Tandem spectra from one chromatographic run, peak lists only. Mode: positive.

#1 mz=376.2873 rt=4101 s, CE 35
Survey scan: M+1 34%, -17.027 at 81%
LARGE (above 15% of base peak) | 358.2923 / 358.9019 / 340.6832 / 341.3218 / 123.1104 / 335.1174 / 343.8738 / 299.2847 / 205.1117 / 334.1735 / 141.1093
SMALL (below 15%) | 209.0378 / 183.1953 / 330.0962 / 313.3138 / 129.1716 / 258.9695 / 214.8239 / 169.0759 / 327.1265 / 146.8241 / 159.1697 / 345.1298 / 233.0506 / 125.0684 / 347.7612 / 221.2570 / 292.7743 / 163.0454 / 112.9463 / 326.0753 / 291.0446 / 210.8956 / 316.1004 / 120.9597 / 328.3055

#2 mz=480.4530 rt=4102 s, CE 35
LARGE (above 15% of base peak) | 462.2002 / 463.2560 / 450.6762 / 434.3659 / 444.9255 / 422.4148 / 293.2963
SMALL (below 15%) | 175.0122 / 417.1402 / 377.2774 / 200.1084 / 418.2223 / 464.3990 / 231.0190 / 336.1921 / 297.0574 / 405.4872 / 416.1147 / 329.3594 / 309.1475 / 436.2253 / 448.2505 / 340.9280 / 155.1312 / 376.3035 / 262.2382 / 364.1882 / 375.4193 / 382.0524 / 442.3566 / 345.2200 / 200.9065 / 398.7657 / 443.7750 / 343.1655 / 432.6595

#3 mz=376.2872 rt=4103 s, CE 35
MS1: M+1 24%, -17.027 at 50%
LARGE (above 15% of base peak) | 358.4358 / 359.1504 / 334.8491 / 341.1453 / 317.2726 / 327.0532 / 331.1356 / 267.1406 / 332.0723
SMALL (below 15%) | 159.1283 / 274.2307 / 271.1326 / 224.8871 / 285.3045 / 115.0147 / 320.2360 / 123.1617 / 319.0827 / 170.0548 / 253.1268 / 221.7576 / 349.3727 / 289.0757 / 305.0858 / 173.0779 / 153.8154 / 329.9392 / 112.9973 / 208.7997 / 241.0028 / 227.0824 / 121.1134 / 345.3130 / 105.9491 / 301.1841 / 273.1697

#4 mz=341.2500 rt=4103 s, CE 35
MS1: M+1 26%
LARGE (above 15% of base peak) | 323.2445
SMALL (below 15%) | 305.2462 / 247.2525 / 121.0666 / 109.0693 / 135.1041 / 253.1134 / 245.1776

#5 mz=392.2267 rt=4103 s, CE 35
LARGE (above 15% of base peak) | 149.0176 / 149.9931 / 374.3990 / 166.9773 / 279.8537
SMALL (below 15%) | 375.2350 / 343.1577 / 167.8740 / 357.2648 / 356.2550 / 346.1262 / 376.0380 / 341.2089 / 339.2843 / 304.1715 / 336.0222 / 350.9344 / 360.8715 / 297.3623 / 342.0987 / 349.3362 / 383.6858 / 371.3651 / 213.1327 / 124.9665 / 237.1043 / 205.2307 / 186.9575 / 314.1481

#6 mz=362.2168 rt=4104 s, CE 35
LARGE (above 15% of base peak) | 344.2833 / 345.2817 / 313.2034 / 304.2468 / 327.2673 / 151.0269
SMALL (below 15%) | 125.1321 / 276.3426 / 304.9695 / 316.7762 / 298.1079 / 277.9866 / 290.1641 / 321.0872 / 273.1882 / 189.1510 / 319.0737 / 324.8893 / 231.9620 / 115.0276 / 318.3913 / 201.0398 / 236.1715 / 243.2701 / 222.0738 / 145.1791 / 291.3452 / 241.2397 / 212.9336 / 137.0201 / 299.9872

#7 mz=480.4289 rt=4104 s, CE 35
LARGE (above 15% of base peak) | 462.3171 / 463.2674 / 379.2054 / 363.2928
SMALL (below 15%) | 364.7752 / 478.8841 / 444.8619 / 267.1842 / 307.3011 / 367.9759 / 279.3241 / 444.0141 / 322.0518 / 381.9724 / 334.3263 / 439.1107 / 200.1317 / 419.5034 / 185.1928 / 137.1133 / 325.3025 / 252.0689 / 197.1339 / 289.8890 / 339.3364 / 464.5402 / 397.4173 / 389.0434 / 408.2994 / 426.1082 / 369.4173 / 331.2763 / 231.1907 / 321.1171 / 293.0092 / 433.2224

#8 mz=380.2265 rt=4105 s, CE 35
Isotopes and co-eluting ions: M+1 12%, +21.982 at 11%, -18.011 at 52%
LARGE (above 15% of base peak) | 362.2160 / 339.1057 / 320.3634 / 363.2591 / 371.0044 / 333.9596 / 365.7536
SMALL (below 15%) | 324.0266 / 234.1772 / 349.9975 / 179.9610 / 308.0182 / 323.1134 / 266.1286 / 223.0769 / 141.1365 / 240.2644 / 122.9648 / 326.9791 / 114.9100 / 121.0047 / 226.1026 / 259.9021 / 291.2961 / 246.2374 / 289.9055 / 361.0570 / 321.3594 / 322.0510 / 153.9078 / 295.9863 / 251.2787 / 337.9569

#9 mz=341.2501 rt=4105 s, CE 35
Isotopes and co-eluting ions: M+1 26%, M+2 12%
LARGE (above 15% of base peak) | 323.2389
SMALL (below 15%) | 247.1436 / 305.2464 / 222.0945 / 135.0988 / 121.0498 / 123.0154 / 149.0735 / 267.0171

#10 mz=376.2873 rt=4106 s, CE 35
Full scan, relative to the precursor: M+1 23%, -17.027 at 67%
LARGE (above 15% of base peak) | 358.2708 / 359.2714 / 341.1613 / 242.8115 / 340.1842 / 225.2761 / 335.0049 / 325.3268
SMALL (below 15%) | 127.1396 / 286.9259 / 282.1443 / 294.8620 / 200.9937 / 302.3745 / 120.9847 / 235.2501 / 112.9571 / 268.8599 / 285.2263 / 107.1471 / 281.3298 / 344.7689 / 276.1732 / 181.1561 / 272.0569 / 256.2200 / 115.0857 / 177.2296 / 312.7783 / 317.0972 / 159.9886 / 216.0627 / 111.0543 / 337.9968 / 150.8453 / 140.8852

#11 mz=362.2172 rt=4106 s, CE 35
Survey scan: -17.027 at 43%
LARGE (above 15% of base peak) | 344.2923 / 312.9092 / 334.2377 / 272.7908 / 305.3513
SMALL (below 15%) | 290.9268 / 330.9878 / 187.0995 / 345.4043 / 301.1747 / 182.0269 / 179.1019 / 181.0458 / 113.1228 / 222.2258 / 309.0190 / 275.0610 / 284.1976 / 209.1435 / 261.2188 / 327.2950 / 203.1064 / 121.1389 / 269.2861 / 248.2452 / 342.2645 / 166.9435 / 266.9910 / 316.2642 / 123.0103 / 276.0499 / 346.8938 / 229.0394

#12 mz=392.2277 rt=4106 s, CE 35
LARGE (above 15% of base peak) | 148.9971 / 149.9053 / 279.2420 / 166.9436 / 374.3130 / 375.1324 / 279.9732
SMALL (below 15%) | 260.1504 / 332.4075 / 295.2270 / 351.3469 / 360.7046 / 354.2126 / 277.1904 / 342.7333 / 336.1493 / 261.0000 / 290.2216 / 316.1818 / 350.2004 / 167.8481 / 356.8340 / 297.0386 / 115.0668 / 320.1968 / 196.0932 / 266.0472 / 325.0636 / 248.8371 / 349.2628

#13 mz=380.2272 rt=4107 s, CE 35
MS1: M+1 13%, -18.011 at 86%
LARGE (above 15% of base peak) | 362.3440 / 344.8083 / 359.1277
SMALL (below 15%) | 321.1761 / 363.3389 / 361.2356 / 365.1692 / 239.0499 / 350.3901 / 296.0035 / 322.1270 / 282.1954 / 202.0620 / 201.1122 / 206.1438 / 260.9772 / 296.8050 / 320.0897 / 250.9964 / 292.1572 / 285.2238 / 279.2578 / 310.9777 / 221.1548 / 249.9366 / 223.1902 / 290.3523 / 140.9191 / 191.1109 / 216.8142 / 161.0463 / 109.0000 / 238.1801 / 233.1770 / 335.3098 / 336.9020

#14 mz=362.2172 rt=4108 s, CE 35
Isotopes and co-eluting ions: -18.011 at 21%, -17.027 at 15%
LARGE (above 15% of base peak) | 344.1976 / 344.9376 / 326.1199 / 327.0139 / 152.2007 / 353.2519 / 169.1982 / 304.3087
SMALL (below 15%) | 151.1666 / 278.1752 / 162.9653 / 187.0626 / 319.0530 / 299.2722 / 158.0624 / 302.1680 / 182.0803 / 330.7881 / 313.0844 / 185.0852 / 156.9359 / 194.9987 / 227.2018 / 124.9219 / 280.0969 / 261.8551 / 321.0990 / 189.1062 / 225.2304 / 250.1271 / 193.1029 / 287.1402 / 152.9572 / 231.8466

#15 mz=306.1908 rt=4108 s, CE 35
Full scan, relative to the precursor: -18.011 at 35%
LARGE (above 15% of base peak) | 288.0839 / 289.1058 / 264.9435 / 113.0280 / 260.1351 / 275.9747 / 156.9548
SMALL (below 15%) | 246.2275 / 269.7684 / 169.0006 / 97.0537 / 247.1391 / 138.1066 / 277.2654 / 171.0556 / 282.8727 / 250.2352 / 165.0257 / 241.0539 / 134.8822 / 278.1346 / 161.0320 / 113.8522 / 121.1140 / 139.0805 / 149.1202 / 152.9705 / 101.1198 / 212.8649 / 174.1895 / 261.1800 / 242.9918 / 229.1070 / 235.0076 / 262.2342 / 256.9382

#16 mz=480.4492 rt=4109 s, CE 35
LARGE (above 15% of base peak) | 462.3896 / 444.9915 / 463.3418 / 449.3199 / 465.1982 / 399.2899 / 267.1499 / 350.2224 / 417.5090 / 278.1659 / 423.3446 / 460.5040 / 421.1755 / 336.1066 / 349.3859 / 336.8336
SMALL (below 15%) | 392.3406 / 294.2051 / 438.8428 / 382.4339 / 411.0352 / 342.3942 / 311.1622 / 375.2666 / 162.2080 / 268.2982 / 362.2206 / 307.2608 / 432.0707 / 352.2852 / 406.4531 / 431.0759 / 435.0384 / 181.0887 / 208.9701 / 256.3096

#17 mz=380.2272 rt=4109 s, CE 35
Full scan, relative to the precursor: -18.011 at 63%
LARGE (above 15% of base peak) | 362.3831
SMALL (below 15%) | 363.2382 / 123.0830 / 252.2578 / 366.3863 / 338.8704 / 371.3577 / 222.0716 / 286.2476 / 345.1277 / 293.2030 / 365.2085 / 320.2661 / 278.1536 / 369.9635 / 270.1235 / 214.1844 / 282.0754 / 206.8198 / 326.3159 / 351.3676 / 193.1438 / 179.1101 / 319.1354 / 234.1959 / 242.9672 / 209.1409 / 237.2031 / 325.2892 / 113.0456

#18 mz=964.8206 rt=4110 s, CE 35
LARGE (above 15% of base peak) | 889.5756 / 946.5759 / 937.8032 / 291.1698 / 539.1136

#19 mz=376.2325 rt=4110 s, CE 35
LARGE (above 15% of base peak) | 358.3606 / 340.6803
SMALL (below 15%) | 359.2410 / 292.0537 / 168.8939 / 157.0391 / 341.2841 / 223.2039 / 288.2218 / 332.1110 / 122.8808 / 349.0673 / 293.2379 / 273.7274 / 133.1312 / 139.0665 / 270.2646 / 352.8131 / 170.9773 / 213.1783 / 326.7672 / 187.9616 / 334.6843 / 112.8741 / 255.1228 / 149.0649 / 279.0104 / 215.1824 / 107.0567 / 192.9689 / 200.8115 / 314.8553

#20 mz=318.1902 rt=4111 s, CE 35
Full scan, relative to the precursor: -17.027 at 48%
LARGE (above 15% of base peak) | 301.0146 / 300.2838 / 283.0848 / 270.1979 / 261.8825
SMALL (below 15%) | 256.1679 / 273.0516 / 258.0338 / 243.0884 / 212.9739 / 110.9159 / 259.2379 / 183.0189 / 265.0385 / 196.8968 / 229.1223 / 127.0444 / 237.1934 / 241.0629 / 179.1034 / 116.0962 / 177.1852 / 137.1458 / 199.0283 / 151.1689 / 168.8712 / 165.1836 / 202.1694 / 140.9282 / 211.0516 / 214.9925 / 157.0600 / 272.1740 / 255.2325 / 260.2913 / 226.9892

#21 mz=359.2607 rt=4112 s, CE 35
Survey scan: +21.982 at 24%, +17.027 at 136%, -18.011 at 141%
LARGE (above 15% of base peak) | 341.2593 / 323.1442
SMALL (below 15%) | 313.3608 / 271.1024 / 285.2337 / 342.4141 / 205.0554 / 315.2759 / 339.2305 / 134.8549 / 283.1859 / 299.1992 / 357.3847 / 296.2450 / 310.3881 / 300.8882 / 173.1783 / 298.1445

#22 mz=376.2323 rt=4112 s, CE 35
LARGE (above 15% of base peak) | 358.1653 / 359.0137 / 270.7353 / 322.2274
SMALL (below 15%) | 312.8545 / 189.0629 / 344.9895 / 235.9277 / 274.9875 / 341.2737 / 302.9152 / 231.2916 / 126.9315 / 301.8924 / 141.1722 / 327.0302 / 254.2661 / 362.0927 / 200.9550 / 256.1281 / 155.0511 / 213.0228 / 210.2699 / 291.1147 / 343.8799 / 111.0754 / 176.8529 / 213.9645 / 229.0867 / 254.9114 / 281.8514 / 335.1095 / 125.0601

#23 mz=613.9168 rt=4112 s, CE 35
LARGE (above 15% of base peak) | 595.3830 / 409.3834 / 596.3084 / 339.2254 / 467.4902 / 423.2144 / 288.0092 / 369.0799 / 371.3683 / 321.2718 / 578.8015 / 416.1517 / 332.1983 / 410.3870 / 511.4034 / 481.1252 / 366.9678 / 322.3400 / 361.7237
SMALL (below 15%) | 333.3683 / 466.5479 / 337.0900 / 397.3986 / 327.7500 / 585.8423 / 433.3686 / 552.5750 / 482.4750 / 383.0967 / 238.9679 / 376.4618 / 308.3698 / 379.4262 / 350.9666 / 425.2676 / 526.5303

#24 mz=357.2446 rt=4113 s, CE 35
LARGE (above 15% of base peak) | 339.2197
SMALL (below 15%) | 282.2341 / 321.1140 / 173.1650 / 283.2849 / 223.2018

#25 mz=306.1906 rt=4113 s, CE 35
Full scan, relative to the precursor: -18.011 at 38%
LARGE (above 15% of base peak) | 288.2030 / 289.0816 / 271.0482
SMALL (below 15%) | 123.0305 / 270.1797 / 265.0707 / 297.8962 / 262.0302 / 171.0907 / 248.1089 / 264.1705 / 274.6964 / 179.1964 / 260.2319 / 153.1090 / 217.9639 / 139.0509 / 290.8848 / 227.1584 / 157.1951 / 148.0211 / 247.0231 / 111.1129 / 246.2213 / 133.8339 / 201.2214 / 177.2278 / 152.0568 / 166.9699 / 253.1968

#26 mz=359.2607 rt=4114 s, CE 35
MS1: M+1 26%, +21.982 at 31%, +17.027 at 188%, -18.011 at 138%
LARGE (above 15% of base peak) | 341.2184
SMALL (below 15%) | 323.3120 / 251.1813 / 313.8888 / 237.0833 / 342.1697 / 335.7487 / 224.2734 / 265.1672 / 262.9556 / 254.8629

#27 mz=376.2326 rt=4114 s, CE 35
LARGE (above 15% of base peak) | 359.0464 / 358.1111 / 341.3593 / 127.0934 / 242.0664 / 331.3474 / 211.2688 / 258.9341 / 141.0973
SMALL (below 15%) | 335.0993 / 300.1675 / 212.1745 / 366.3446 / 269.1542 / 188.1356 / 159.1498 / 155.1734 / 108.8746 / 348.1230 / 120.9351 / 112.9351 / 288.1608 / 222.0538 / 194.0108 / 200.9841 / 339.3068 / 163.0971 / 313.0863 / 319.3224 / 180.8131 / 230.8171 / 287.0533 / 293.1978 / 193.0217 / 156.9772 / 202.2435

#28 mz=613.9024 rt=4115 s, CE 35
LARGE (above 15% of base peak) | 595.4354 / 596.2405 / 576.8530 / 369.2223 / 525.4007 / 553.7231 / 499.3212 / 581.3829 / 513.4434 / 565.3464 / 393.3969 / 453.2376 / 315.2654 / 441.4759 / 563.6288 / 298.2561 / 540.3278 / 334.9481 / 548.6801 / 429.3445 / 293.3312 / 437.5324
SMALL (below 15%) | 319.2615 / 269.2671 / 509.2501 / 339.0634 / 254.9414 / 367.0977 / 252.0633 / 555.4433 / 407.3350 / 440.2016 / 340.9881 / 553.0412 / 575.8705 / 485.6754

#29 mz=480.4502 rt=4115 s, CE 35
LARGE (above 15% of base peak) | 462.1358 / 463.2409 / 393.3771 / 445.1312 / 420.4305 / 392.2829 / 423.6806 / 267.3181 / 351.2625 / 367.3961 / 431.1338 / 334.2958 / 378.3448 / 395.2526 / 373.1441 / 435.1112
SMALL (below 15%) | 434.1919 / 389.4807 / 354.2755 / 305.0984 / 452.1946 / 337.2493 / 449.0088 / 183.1569 / 456.3936 / 422.6908 / 140.9453 / 425.9519 / 353.2987 / 366.4280 / 288.1300 / 193.0408 / 406.8910 / 295.2195 / 177.1746 / 352.2261

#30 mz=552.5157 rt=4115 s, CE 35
LARGE (above 15% of base peak) | 534.2614 / 535.5974 / 366.2068 / 516.3992 / 479.6870 / 283.1281 / 352.8840 / 467.3973 / 413.3011 / 481.2103 / 417.1951 / 281.2903 / 502.8267 / 364.1483 / 494.4551 / 211.2226 / 337.1272 / 432.1788 / 351.3497 / 353.7173 / 177.1941 / 370.1252
SMALL (below 15%) | 493.4091 / 465.3161 / 249.8907 / 406.8751 / 489.2982 / 506.1741 / 504.9962 / 390.3456 / 237.0894 / 524.4217 / 183.1534 / 521.6099 / 395.3729 / 255.1063

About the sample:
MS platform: LTQ-FT (Thermo Fisher Scientific)
This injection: blank injection
Data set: LC-MS analysis of parsley
